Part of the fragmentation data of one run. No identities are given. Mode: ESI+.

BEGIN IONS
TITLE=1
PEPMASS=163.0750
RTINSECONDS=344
105.036 27
135.058 7
163.077 100
END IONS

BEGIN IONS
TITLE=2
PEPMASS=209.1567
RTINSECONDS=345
99.045 12
117.004 13
163.051 11
165.163 13
209.154 100
END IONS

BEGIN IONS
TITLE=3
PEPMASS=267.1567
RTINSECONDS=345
98.976 43
107.043 27
125.047 18
139.111 20
155.053 19
162.127 24
184.777 6
209.151 18
211.112 20
211.152 17
221.157 11
236.068 15
248.251 19
251.138 24
251.191 30
265.244 26
267.156 100
END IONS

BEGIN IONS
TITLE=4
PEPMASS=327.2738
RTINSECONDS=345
76.998 31
95.015 21
95.066 26
105.057 24
122.078 17
149.034 34
160.100 13
167.063 14
172.985 18
173.109 14
197.022 22
207.148 23
225.147 18
230.169 15
230.214 16
249.226 12
250.183 22
256.228 13
277.171 14
279.062 15
283.251 35
285.119 14
286.281 21
287.170 14
301.178 17
303.032 13
312.229 13
327.272 100
END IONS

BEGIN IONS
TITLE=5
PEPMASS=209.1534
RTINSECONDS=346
105.034 14
123.117 22
125.135 10
143.988 13
149.060 25
150.070 6
153.090 17
193.094 3
209.153 100
END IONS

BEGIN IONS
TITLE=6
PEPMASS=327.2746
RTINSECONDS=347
95.013 84
103.051 78
113.028 75
115.080 64
121.045 49
123.116 77
131.053 41
164.143 41
167.133 40
183.178 48
191.112 67
196.064 68
218.087 78
240.122 47
267.266 69
271.168 40
273.229 100
282.177 48
282.278 45
285.148 85
286.276 53
292.201 52
301.201 86
310.223 48
311.260 59
325.202 39
325.264 69
END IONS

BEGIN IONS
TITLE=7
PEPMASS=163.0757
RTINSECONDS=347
103.956 10
105.027 25
137.089 12
141.150 5
163.072 100
END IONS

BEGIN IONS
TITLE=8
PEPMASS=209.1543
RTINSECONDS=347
104.975 10
107.086 15
113.088 13
121.106 9
144.000 9
149.063 11
153.047 7
155.092 12
165.872 3
191.146 4
194.096 6
209.157 100
END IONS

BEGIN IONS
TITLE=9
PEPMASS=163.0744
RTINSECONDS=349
95.045 23
105.033 32
106.037 25
163.070 100
END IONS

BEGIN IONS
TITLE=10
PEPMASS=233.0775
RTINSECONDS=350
179.107 100
199.197 72
END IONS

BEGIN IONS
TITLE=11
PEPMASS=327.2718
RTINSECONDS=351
113.086 41
145.067 27
152.066 49
173.130 49
198.150 43
223.162 32
231.177 53
235.027 48
235.190 40
239.105 50
249.202 24
255.131 49
285.188 100
285.243 40
285.277 65
289.138 43
291.255 40
299.856 38
303.272 29
308.182 33
309.200 49
325.226 72
END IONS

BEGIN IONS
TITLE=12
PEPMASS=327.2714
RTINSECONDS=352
95.018 18
95.066 22
97.095 17
109.014 16
135.055 21
149.130 15
175.951 12
188.110 21
216.024 19
249.215 16
253.236 11
255.146 18
271.150 13
285.278 14
286.184 13
287.115 13
287.165 25
291.205 13
292.256 18
293.143 11
296.116 17
297.128 14
307.211 21
308.176 13
309.257 13
310.215 13
325.221 16
327.271 100
END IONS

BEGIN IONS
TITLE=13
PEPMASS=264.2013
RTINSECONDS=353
165.123 29
219.160 100
223.818 19
224.195 34
247.179 31
247.233 30
249.834 20
END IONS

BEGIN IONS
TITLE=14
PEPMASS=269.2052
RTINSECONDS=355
111.082 47
135.099 35
177.086 32
177.150 49
187.159 23
194.131 25
211.089 26
224.190 30
225.209 29
234.202 47
253.226 21
254.183 31
267.091 25
267.160 29
267.230 28
269.201 100
END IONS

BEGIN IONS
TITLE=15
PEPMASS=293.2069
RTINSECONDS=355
83.082 17
117.071 17
151.076 11
155.104 12
167.147 12
197.119 16
222.116 10
235.203 11
237.112 12
245.094 8
251.192 17
255.232 11
291.198 12
291.285 15
293.206 100
END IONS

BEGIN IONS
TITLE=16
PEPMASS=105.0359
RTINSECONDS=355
105.036 100
105.073 18
END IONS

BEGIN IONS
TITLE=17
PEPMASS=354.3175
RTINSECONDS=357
95.014 5
99.043 4
99.061 7
103.057 4
111.112 4
114.081 4
117.071 9
121.020 4
131.085 16
145.105 4
155.099 5
165.080 5
237.081 4
243.216 4
245.223 8
313.240 4
313.289 20
314.297 6
315.300 4
331.225 11
331.303 100
332.254 5
332.308 32
333.302 12
349.307 9
350.263 4
350.306 4
354.314 88
END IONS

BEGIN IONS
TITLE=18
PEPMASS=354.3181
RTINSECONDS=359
93.042 4
95.016 9
99.066 4
101.044 4
113.080 6
117.075 6
121.061 4
129.077 5
135.083 5
136.071 3
147.088 4
165.094 4
183.143 4
224.144 3
253.286 3
283.239 3
284.258 3
295.285 6
296.309 3
313.298 24
314.289 11
331.300 73
332.311 13
333.305 7
337.283 3
349.291 5
349.319 4
354.317 100
END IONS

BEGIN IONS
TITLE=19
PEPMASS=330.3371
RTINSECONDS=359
95.017 2
102.093 3
105.035 5
113.077 2
137.015 3
149.062 23
153.001 3
155.026 2
157.084 1
171.006 2
185.147 2
199.905 3
208.032 2
223.093 2
239.107 3
269.295 1
286.302 3
288.224 2
289.162 2
307.217 7
308.212 2
309.214 2
312.311 4
313.165 2
315.202 2
321.068 3
328.243 2
330.336 100
END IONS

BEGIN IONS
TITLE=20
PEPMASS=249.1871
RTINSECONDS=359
95.050 28
110.990 43
177.056 49
179.107 100
180.115 27
192.135 45
193.108 42
195.086 29
212.046 30
222.190 42
END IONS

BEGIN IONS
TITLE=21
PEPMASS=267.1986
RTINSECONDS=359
85.102 90
91.046 78
109.034 64
135.078 78
143.144 31
167.096 56
167.110 50
215.179 82
253.219 100
265.209 62
END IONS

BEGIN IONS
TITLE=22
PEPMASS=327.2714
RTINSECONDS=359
95.016 7
117.047 8
119.082 9
137.095 13
147.057 11
152.994 4
162.108 14
171.102 5
171.132 11
183.122 9
209.190 7
234.150 13
241.094 5
249.230 9
283.217 10
285.154 11
285.265 8
289.074 9
294.307 7
303.218 6
303.261 6
305.287 6
307.214 7
308.200 6
310.213 6
325.203 4
327.271 100
END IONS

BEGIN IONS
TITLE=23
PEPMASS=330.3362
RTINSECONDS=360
83.090 3
105.035 3
125.140 2
149.061 42
153.005 2
163.017 2
183.971 3
198.786 2
207.132 2
223.095 2
239.113 6
245.121 3
245.197 2
271.216 2
296.241 2
307.222 5
308.161 2
309.154 3
311.270 2
312.207 2
312.272 2
312.333 4
313.124 2
313.234 2
315.116 4
328.209 2
328.275 8
330.336 100
END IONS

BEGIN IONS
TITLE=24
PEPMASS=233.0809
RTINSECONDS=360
109.070 8
160.988 5
200.096 9
205.167 3
215.011 5
215.202 7
233.079 100
END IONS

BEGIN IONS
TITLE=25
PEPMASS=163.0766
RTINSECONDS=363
105.036 26
163.074 100
END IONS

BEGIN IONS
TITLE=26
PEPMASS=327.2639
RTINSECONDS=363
76.990 52
97.102 53
104.908 18
145.104 54
147.090 43
149.137 49
169.097 32
172.999 13
225.075 39
225.217 44
249.136 40
252.243 39
254.129 41
261.042 44
285.190 48
285.233 26
285.287 100
287.277 45
291.257 18
296.291 35
297.225 58
309.185 35
310.297 25
311.257 46
325.119 60
325.234 39
END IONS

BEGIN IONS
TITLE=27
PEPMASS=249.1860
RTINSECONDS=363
179.107 84
193.096 100
207.121 40
222.136 79
231.200 68
244.948 84
END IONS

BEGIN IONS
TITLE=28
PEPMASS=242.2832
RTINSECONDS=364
99.075 2
101.048 3
109.102 2
122.114 1
126.127 2
127.115 1
167.132 2
172.127 1
176.987 2
200.811 2
206.217 1
209.125 1
216.241 2
220.848 1
223.205 2
225.150 1
225.193 1
225.221 2
242.283 100
END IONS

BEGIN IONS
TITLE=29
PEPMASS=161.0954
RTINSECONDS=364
105.077 12
118.970 10
133.090 15
133.104 11
145.065 9
161.093 100
END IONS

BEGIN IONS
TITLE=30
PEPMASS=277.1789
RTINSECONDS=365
95.074 13
97.067 8
137.006 10
165.096 13
175.147 6
189.966 12
201.113 12
220.138 13
221.114 24
235.176 15
236.183 21
251.074 14
258.206 6
259.171 12
261.224 16
275.107 4
277.180 100
END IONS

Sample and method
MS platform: maXis
This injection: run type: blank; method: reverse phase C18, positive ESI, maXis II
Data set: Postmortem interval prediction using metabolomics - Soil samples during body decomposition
